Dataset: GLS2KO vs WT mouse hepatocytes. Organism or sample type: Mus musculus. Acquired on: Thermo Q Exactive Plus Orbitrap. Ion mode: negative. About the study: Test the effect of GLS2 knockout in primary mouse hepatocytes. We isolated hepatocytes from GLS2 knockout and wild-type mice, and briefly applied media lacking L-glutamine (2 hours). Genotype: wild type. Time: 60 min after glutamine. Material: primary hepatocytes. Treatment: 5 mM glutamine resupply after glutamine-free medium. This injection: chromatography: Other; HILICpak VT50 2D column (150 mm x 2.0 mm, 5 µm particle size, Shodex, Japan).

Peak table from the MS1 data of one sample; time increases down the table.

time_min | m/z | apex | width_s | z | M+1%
56.72 | 126.7601 | 1.9e5 | 4 | - | -
56.72 | 126.9519 | 7.9e4 | 12 | - | -
56.73 | 99.0498 | 8.5e4 | 8 | - | -
56.73 | 75.0752 | 7.9e4 | 7 | - | -
56.75 | 98.8486 | 8.7e4 | 6 | - | -
56.75 | 74.9425 | 7.9e4 | 5 | - | -
56.76 | 371.2007 | 3.7e4 | 7 | - | -
56.77 | 126.2144 | 5.7e4 | 12 | - | -
56.84 | 72.9933 | 2.1e5 | 73 | - | -
56.84 | 126.9518 | 9.0e4 | 10 | - | -
56.84 | 127.2549 | 4.6e4 | 7 | - | -
56.85 | 96.9604 | 1.1e5 | 60 | - | -
56.85 | 100.9611 | 5.2e4 | 8 | - | -
56.86 | 126.8759 | 3.8e4 | 8 | - | -
56.88 | 126.8586 | 9.4e4 | 11 | - | -
56.88 | 126.2138 | 8.6e4 | 21 | - | -
56.88 | 126.9513 | 6.3e4 | 4 | - | -
56.88 | 126.8848 | 4.2e4 | 5 | - | -
56.88 | 74.0250 | 4.0e4 | 21 | - | -
56.91 | 98.8488 | 9.5e4 | 8 | - | -
56.91 | 371.2017 | 4.2e4 | 8 | - | -
56.92 | 127.0524 | 2.1e5 | 9 | - | -
56.92 | 74.9426 | 1.0e5 | 5 | - | -
56.92 | 75.0752 | 8.1e4 | 4 | - | -
56.94 | 126.8849 | 1.7e5 | 4 | - | -
56.97 | 126.9249 | 1.5e5 | 7 | - | -
56.97 | 126.8854 | 1.4e5 | 4 | - | -
56.97 | 127.6024 | 7.6e4 | 15 | - | -
56.97 | 74.9427 | 5.2e4 | 4 | - | -
56.98 | 126.5568 | 6.7e4 | 4 | - | -
56.98 | 100.9611 | 5.0e4 | 7 | - | -
57.01 | 126.9525 | 6.2e4 | 5 | - | -
57.04 | 126.8588 | 7.8e4 | 7 | - | -
57.04 | 126.2140 | 7.3e4 | 10 | - | -
57.04 | 126.9262 | 4.9e4 | 5 | - | -
57.05 | 69.0096 | 7.6e4 | 66 | - | -
57.05 | 116.0721 | 4.6e4 | 55 | - | -
57.14 | 99.0499 | 8.8e4 | 9 | - | -
57.14 | 98.8493 | 4.3e4 | 4 | - | -
57.14 | 372.6675 | 4.1e4 | 9 | - | -
